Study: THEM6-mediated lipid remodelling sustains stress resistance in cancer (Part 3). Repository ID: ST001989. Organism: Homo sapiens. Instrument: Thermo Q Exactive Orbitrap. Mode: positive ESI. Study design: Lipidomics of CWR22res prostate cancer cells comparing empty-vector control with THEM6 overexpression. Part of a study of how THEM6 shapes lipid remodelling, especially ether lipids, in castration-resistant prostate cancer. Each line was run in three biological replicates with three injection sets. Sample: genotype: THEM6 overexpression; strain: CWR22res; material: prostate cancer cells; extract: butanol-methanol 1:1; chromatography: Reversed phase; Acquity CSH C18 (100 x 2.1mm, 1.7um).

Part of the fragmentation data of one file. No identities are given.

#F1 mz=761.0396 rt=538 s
184.0728 1000
185.0763 54

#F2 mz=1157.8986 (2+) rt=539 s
184.0728 1000
185.0769 58
760.5818 678
761.5851 354
1520.1616 156
1521.1592 385
1522.1816 78

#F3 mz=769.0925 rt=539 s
184.0727 1000
760.5818 122

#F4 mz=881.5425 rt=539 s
223.8484 151
532.3148 157
600.4982 231
724.0621 188
724.4947 221
783.5694 1000

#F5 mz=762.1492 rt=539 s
184.0727 1000
185.0762 249
186.0772 86

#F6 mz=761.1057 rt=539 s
184.0727 1000
185.0762 93

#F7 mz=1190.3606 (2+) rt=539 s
171.6011 58
184.0727 1000
244.2278 95
267.5762 76
283.6439 85
284.9858 80
290.6373 77
295.9955 77
650.6266 108
679.1202 107
760.5858 328
761.5858 357
762.5894 240
1026.8119 109
1096.4755 121
1502.0825 129
1521.1564 250
1522.1719 170

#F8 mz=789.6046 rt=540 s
184.0727 1000
185.0762 344
186.0772 211
789.6068 92

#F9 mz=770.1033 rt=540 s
184.0727 1000
185.0760 95
760.5811 42
761.5849 67

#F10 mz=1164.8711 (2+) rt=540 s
169.0571 148
169.1992 142
184.0730 1000
192.5826 202
324.4274 173
364.3072 188
417.5132 234
488.5344 235
782.5675 448
961.3474 256
1131.9240 226
1132.2570 280
1176.5524 263
1547.1727 289

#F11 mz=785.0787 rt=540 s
86.0962 79
146.9812 111
184.0727 1000
185.0764 80
517.4788 42
594.2042 49
764.5587 44

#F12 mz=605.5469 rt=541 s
121.0672 297
211.0723 298
241.2027 310
261.0662 394
286.1850 329
386.3506 324
507.1540 432
605.5444 1000

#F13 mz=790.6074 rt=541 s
605.5483 1000

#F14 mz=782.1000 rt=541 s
86.0961 60
146.9813 143
184.0727 1000
599.4984 159
723.4909 114
760.5847 63

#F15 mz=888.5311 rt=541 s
67.2832 49
85.3809 45
90.8770 42
92.0340 45
100.6475 43
112.4983 42
153.4386 51
207.4045 51
605.5488 1000

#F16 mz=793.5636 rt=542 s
71.0856 41
81.0697 68
184.0725 62
341.3048 43
606.5532 311
607.5562 228
608.5590 850
651.5308 57
652.5355 1000

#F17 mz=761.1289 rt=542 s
184.0727 1000
185.0762 119

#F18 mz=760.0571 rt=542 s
184.0727 1000

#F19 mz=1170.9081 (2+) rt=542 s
184.0728 1000
605.5477 525
606.5511 285
760.5810 398
761.5826 200
786.6010 107
787.6134 49
1521.1597 75
1546.1667 54
1547.1719 119
1702.5504 45
2179.8452 56

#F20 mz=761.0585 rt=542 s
184.0726 1000
185.0760 87

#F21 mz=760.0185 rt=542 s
184.0726 1000

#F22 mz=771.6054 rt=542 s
146.9810 59
184.0727 1000
185.0761 117
599.4980 41
771.6102 63

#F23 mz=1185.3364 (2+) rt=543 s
273.6108 42
458.8237 44
597.5500 53
605.5480 1000
606.5522 719
607.5535 200
651.5302 81
896.9677 55
1196.2355 53
2110.6167 78

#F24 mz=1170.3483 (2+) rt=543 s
184.0726 1000
364.4611 48
383.3131 44
394.1372 43
568.1170 51
569.6774 50
605.5484 740
606.5512 365
690.6860 47
760.5820 383
761.5903 274
786.6055 70
1239.9712 52
1632.3051 61

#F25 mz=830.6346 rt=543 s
165.0316 89
184.0726 1000
186.8151 81
188.0608 92
213.9526 91
419.3701 89
786.5909 259

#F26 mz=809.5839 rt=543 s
64.0190 114
84.0642 122
86.0962 313
146.9815 1000
146.9915 178
167.0007 132
169.7954 139
184.0728 712
276.9791 145
315.9139 129
377.8454 164
626.5165 1000
711.2264 173
733.5887 155
750.5184 651
809.5811 782

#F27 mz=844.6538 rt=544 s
75.9645 79
151.1939 87
184.0724 1000
205.0533 86
344.3909 95
492.8707 101
733.7975 108
786.5972 225

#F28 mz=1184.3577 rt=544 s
161.9427 40
184.0726 1000
185.0769 94
357.4291 48
445.7538 43
605.5478 364
606.5518 292
607.5570 81
651.5396 85
690.8541 46
696.3692 47
743.4701 41
760.1056 54
786.5953 115
787.5961 111

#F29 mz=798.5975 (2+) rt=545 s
184.0727 1000
185.0756 51
749.5140 47
750.5075 41
787.6052 44
788.6083 44
798.5997 231
808.5837 47
809.5849 137
810.5851 63

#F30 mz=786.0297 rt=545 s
184.0727 1000

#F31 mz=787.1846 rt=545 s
184.0727 1000
185.0762 125

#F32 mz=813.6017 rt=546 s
97.0177 68
184.0728 867
185.0768 281
186.0775 181
207.9975 1000
208.9987 74
326.0865 78
439.1596 72
514.0834 80
606.5521 156

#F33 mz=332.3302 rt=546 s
56.2702 51
65.0651 57
66.1996 61
74.4503 55
91.2924 88
102.4342 63
134.5670 82
135.1995 61
149.0594 103
224.5133 65
262.3331 99
332.3299 1000

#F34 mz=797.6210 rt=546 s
86.0959 52
146.9809 76
184.0727 1000
185.0760 79
625.5089 50
749.4986 41
797.6154 43

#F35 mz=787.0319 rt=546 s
184.0727 1000
185.0762 60

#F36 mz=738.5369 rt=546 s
71.9976 83
76.0447 99
79.1062 73
107.0859 104
148.9743 109
181.1317 98
203.1793 130
232.2033 93
253.1174 108
361.2719 1000
378.2754 209
403.4208 100
430.1839 112
446.4261 107

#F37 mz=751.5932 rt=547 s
107.0854 45
184.0728 1000
185.0761 398
186.0770 277
359.2552 152
360.2599 231
392.2888 95
393.2948 72
751.5883 127

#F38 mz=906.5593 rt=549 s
93.8726 236
128.0441 291
128.9199 264
156.8373 320
270.3331 303
380.2287 357
413.9092 304
439.0829 368
684.0533 341
740.9838 393
749.5054 712
808.5759 1000
893.8934 386

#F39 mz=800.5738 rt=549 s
57.0701 277
71.0856 317
87.0738 271
130.0148 310
184.0730 981
344.2866 289
615.5684 1000
786.4672 318

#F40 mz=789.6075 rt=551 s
184.0727 1000
185.0761 324
186.0773 247
789.6077 101

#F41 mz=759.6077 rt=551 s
184.0727 1000
185.0766 129
759.6099 65

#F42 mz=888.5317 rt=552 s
341.3092 95
408.0054 109
530.2707 94
605.5490 1000

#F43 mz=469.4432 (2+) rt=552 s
74.0596 158
96.8631 128
99.0784 117
116.1792 148
134.8364 123
145.0476 145
178.6482 157
268.2984 286
315.8074 160
326.2921 173
341.3490 1000
342.3546 224
354.2339 143
469.4413 478
572.4868 163
650.0780 140
864.9633 142

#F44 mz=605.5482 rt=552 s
54.0468 536
64.9256 650
116.0101 1000
235.0448 750
250.9350 792
343.2770 712
375.8260 704

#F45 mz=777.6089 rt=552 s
184.0727 1000
185.0762 377
186.0770 245

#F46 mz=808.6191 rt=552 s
86.0961 131
135.9146 41
146.9813 246
184.0729 1000
330.9403 47
350.9382 49
603.5290 84
625.5122 417
749.5037 237

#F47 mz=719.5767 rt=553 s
184.0726 102
577.5170 69
578.5204 1000

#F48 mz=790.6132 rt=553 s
184.0728 71
605.5480 1000

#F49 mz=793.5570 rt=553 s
184.0731 569
540.8632 262
608.5559 442
652.5330 1000

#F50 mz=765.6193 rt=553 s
184.0727 1000
185.0766 125
256.1763 43
398.7500 49
416.9048 48
447.7770 44

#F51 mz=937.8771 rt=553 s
85.8942 349
173.1614 343
177.0153 341
306.0936 443
341.3517 759
394.7484 484
651.5735 1000

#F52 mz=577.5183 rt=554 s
85.0477 1000
136.8925 785
290.7583 805
405.1838 875
570.6865 986
577.5228 944

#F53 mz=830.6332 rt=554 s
163.0510 123
184.0727 1000
216.9761 119
497.3454 147
567.2590 133
688.5735 149
786.5942 173

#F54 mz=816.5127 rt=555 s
184.0722 76
577.5170 1000
631.5627 753
668.2254 40

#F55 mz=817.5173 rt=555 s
103.9884 76
105.0102 96
578.5204 1000
631.5632 149
632.5681 971
794.0356 106
798.5101 94

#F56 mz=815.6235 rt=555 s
132.0564 116
184.0726 1000
185.0766 196
186.0769 195
197.1937 91
442.6953 125
444.4658 134
488.8579 102
607.5668 121
631.0161 102

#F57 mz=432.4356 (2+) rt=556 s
61.0916 97
66.5509 100
88.8856 129
91.2945 164
258.6148 124
263.2898 121
268.2996 214
310.2727 182
386.8274 132
432.4356 1000
444.3680 148

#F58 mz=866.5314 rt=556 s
83.8549 67
92.7906 68
117.4561 80
224.5781 73
275.6568 77
341.3038 294
627.5333 1000
681.5684 105

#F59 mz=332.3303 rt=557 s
58.0457 38
79.9429 42
91.0539 46
91.1080 60
93.8699 47
114.0148 57
149.0591 276
203.1287 60
207.9668 57
332.3298 1000

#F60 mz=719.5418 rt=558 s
184.0728 1000
185.0762 143
578.5204 158
